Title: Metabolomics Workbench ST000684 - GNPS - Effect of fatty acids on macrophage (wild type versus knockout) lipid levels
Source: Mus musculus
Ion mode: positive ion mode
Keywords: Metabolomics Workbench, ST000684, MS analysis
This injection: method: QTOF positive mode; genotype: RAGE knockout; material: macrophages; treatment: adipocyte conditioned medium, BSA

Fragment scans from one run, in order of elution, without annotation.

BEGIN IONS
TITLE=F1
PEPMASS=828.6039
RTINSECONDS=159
133.090 1
184.071 5
309.277 11
339.291 1
413.265 3
414.281 1
438.312 1
669.474 1
687.491 1
792.467 2
792.501 2
810.489 3
810.519 1
810.547 4
811.564 3
811.583 5
811.621 1
828.600 100
END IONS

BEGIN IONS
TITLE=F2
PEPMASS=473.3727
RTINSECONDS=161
59.062 23
88.112 9
118.085 3
175.045 3
293.229 3
301.135 6
353.268 5
399.189 5
406.328 3
413.183 4
413.269 100
414.258 7
415.266 2
432.234 4
438.375 9
455.369 4
456.269 6
456.376 9
END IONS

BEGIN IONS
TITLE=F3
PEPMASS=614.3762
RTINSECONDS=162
301.137 7
302.141 6
335.124 15
336.125 21
364.261 7
425.320 4
439.338 8
467.377 4
473.364 8
532.379 5
537.433 4
554.233 5
554.377 5
561.475 5
579.434 3
579.499 3
596.360 5
614.384 100
END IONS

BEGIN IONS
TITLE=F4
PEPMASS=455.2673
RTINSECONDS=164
59.063 3
321.209 100
395.248 20
413.265 4
414.271 36
455.269 83
END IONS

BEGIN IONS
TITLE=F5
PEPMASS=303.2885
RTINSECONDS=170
57.074 14
59.061 28
59.068 15
69.032 5
75.046 11
88.114 18
89.065 24
107.066 20
107.075 30
171.113 17
180.969 51
261.140 41
268.234 31
286.141 43
303.286 100
END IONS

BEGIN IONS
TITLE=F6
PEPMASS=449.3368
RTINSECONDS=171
59.063 60
432.317 1
449.338 100
END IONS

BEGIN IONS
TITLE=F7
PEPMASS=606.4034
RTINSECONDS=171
199.141 2
215.090 4
250.183 2
310.312 14
328.325 37
378.277 1
392.280 3
392.288 1
399.318 3
465.350 5
465.374 2
519.376 2
546.232 3
546.291 2
547.335 30
547.372 2
588.388 2
606.400 100
END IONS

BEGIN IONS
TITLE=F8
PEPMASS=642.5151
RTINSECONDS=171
59.063 2
133.085 3
285.179 4
299.291 2
347.293 3
359.122 2
363.313 2
364.245 3
364.283 2
415.243 2
501.396 6
582.265 2
584.437 4
589.499 2
625.445 2
625.474 3
625.495 13
642.518 100
END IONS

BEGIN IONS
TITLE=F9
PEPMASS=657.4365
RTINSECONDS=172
59.063 4
266.178 4
301.139 100
379.233 3
379.283 44
379.331 3
597.350 5
622.477 3
640.449 4
END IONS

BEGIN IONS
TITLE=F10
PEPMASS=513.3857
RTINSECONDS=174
59.063 33
89.060 21
133.085 28
177.113 24
221.139 14
327.195 61
328.185 13
328.208 48
436.388 15
453.184 20
453.205 17
453.301 21
477.244 15
478.440 21
495.362 14
496.401 68
504.874 100
505.376 15
END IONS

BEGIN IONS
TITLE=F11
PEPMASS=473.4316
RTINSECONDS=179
59.062 8
83.061 2
88.112 75
301.146 3
391.362 4
413.268 45
414.267 4
415.256 2
438.318 2
438.362 6
455.258 2
473.429 100
END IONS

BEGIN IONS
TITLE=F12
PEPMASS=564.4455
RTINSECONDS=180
173.080 4
285.171 3
285.293 3
286.179 2
294.311 3
309.279 90
383.336 2
392.295 11
399.320 2
423.348 4
504.204 4
504.276 3
546.460 2
547.344 2
547.423 26
564.441 100
END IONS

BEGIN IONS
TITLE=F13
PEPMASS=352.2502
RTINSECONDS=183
59.064 7
74.098 100
84.080 5
97.065 4
123.048 4
149.026 6
173.099 3
197.140 12
267.181 4
279.160 6
310.174 3
310.190 5
334.289 8
335.198 3
335.274 10
335.293 14
335.312 3
352.246 47
END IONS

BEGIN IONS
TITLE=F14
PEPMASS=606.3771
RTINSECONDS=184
141.053 10
155.006 5
215.089 73
294.320 7
307.296 8
310.312 5
328.324 21
392.291 100
399.320 11
399.330 12
465.372 25
476.347 8
519.358 9
526.251 5
571.436 18
588.367 13
589.337 12
589.453 17
END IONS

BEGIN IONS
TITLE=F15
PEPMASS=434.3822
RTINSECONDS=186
69.072 2
75.046 2
83.085 2
97.101 2
119.068 2
131.069 4
149.081 5
167.089 8
247.238 2
255.179 2
289.285 2
307.299 3
353.315 5
374.240 2
381.318 4
399.323 84
416.352 2
417.355 100
END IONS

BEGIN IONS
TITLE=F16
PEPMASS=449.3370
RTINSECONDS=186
59.063 48
104.993 1
367.282 16
389.257 6
449.337 100
END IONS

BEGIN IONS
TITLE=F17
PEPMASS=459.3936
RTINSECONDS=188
59.064 19
69.046 4
291.077 8
325.185 3
340.327 12
347.137 13
399.309 12
403.203 44
406.366 5
410.326 9
412.374 5
424.340 5
424.394 4
441.319 6
442.307 4
442.363 6
442.414 8
459.394 100
END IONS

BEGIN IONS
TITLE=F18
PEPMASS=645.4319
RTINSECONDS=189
301.140 100
367.279 16
585.408 4
610.425 3
610.446 5
628.485 2
END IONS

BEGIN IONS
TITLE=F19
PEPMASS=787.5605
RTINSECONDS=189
184.073 2
309.208 15
383.248 6
397.295 2
401.261 3
443.268 57
503.198 3
610.457 2
635.495 6
646.478 5
653.495 4
653.519 2
667.530 3
727.541 26
769.466 2
769.500 3
769.550 2
787.551 100
END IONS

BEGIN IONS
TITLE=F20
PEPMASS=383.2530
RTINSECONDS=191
301.141 4
323.224 100
324.231 2
365.317 2
383.251 40
END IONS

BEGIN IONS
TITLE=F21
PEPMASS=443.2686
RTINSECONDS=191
256.262 4
309.210 20
323.225 100
383.248 14
383.272 7
425.376 11
443.265 33
END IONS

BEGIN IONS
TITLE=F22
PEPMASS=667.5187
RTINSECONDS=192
301.135 1
309.208 14
323.224 29
323.312 2
329.242 1
351.300 1
383.246 4
552.512 8
607.497 35
667.518 100
END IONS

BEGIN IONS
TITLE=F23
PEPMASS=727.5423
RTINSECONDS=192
309.209 12
323.224 23
383.246 7
443.268 17
607.495 29
667.518 100
727.537 20
END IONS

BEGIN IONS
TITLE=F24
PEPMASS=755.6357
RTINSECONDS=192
59.064 4
365.145 7
411.243 5
411.268 4
411.320 3
439.313 4
614.453 4
635.515 5
695.361 2
695.507 5
695.547 5
696.428 2
697.495 3
737.478 3
738.542 4
738.581 5
738.625 5
755.631 100
END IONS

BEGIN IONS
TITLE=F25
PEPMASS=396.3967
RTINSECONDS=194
59.063 78
118.086 2
118.123 4
123.118 3
149.025 2
295.206 2
297.115 2
330.245 3
335.242 2
338.202 3
338.337 2
378.317 9
378.345 5
378.380 3
379.266 4
379.300 2
379.325 3
396.395 100
END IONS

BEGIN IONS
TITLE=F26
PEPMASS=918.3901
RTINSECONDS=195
767.292 2
783.285 3
807.320 28
901.365 100
918.387 21
END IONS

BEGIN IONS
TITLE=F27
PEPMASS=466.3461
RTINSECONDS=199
59.062 17
136.041 1
225.061 1
239.149 1
294.312 2
312.331 1
365.225 1
406.215 1
406.236 2
408.292 23
413.304 2
431.085 1
431.327 1
448.331 3
449.310 1
449.376 1
449.392 4
466.352 100
END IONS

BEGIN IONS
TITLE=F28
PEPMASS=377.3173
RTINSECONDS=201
59.063 2
98.975 4
123.117 8
149.022 9
167.033 2
217.050 5
256.966 40
257.967 3
261.049 4
279.155 3
317.021 3
342.301 7
342.317 4
349.278 3
349.291 3
359.271 2
360.318 6
377.314 100
END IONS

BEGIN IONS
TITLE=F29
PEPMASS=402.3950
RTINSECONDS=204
88.110 1
95.084 1
111.045 1
113.059 1
129.055 2
267.262 1
301.134 2
340.357 22
353.320 1
366.359 1
367.203 2
367.277 1
367.320 6
384.333 13
384.381 2
385.309 2
385.333 9
402.391 100
END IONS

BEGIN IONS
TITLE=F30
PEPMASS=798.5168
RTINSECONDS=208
149.022 19
167.033 6
261.148 3
279.158 8
391.285 100
408.311 5
657.502 3
762.493 2
780.522 13
798.528 83
END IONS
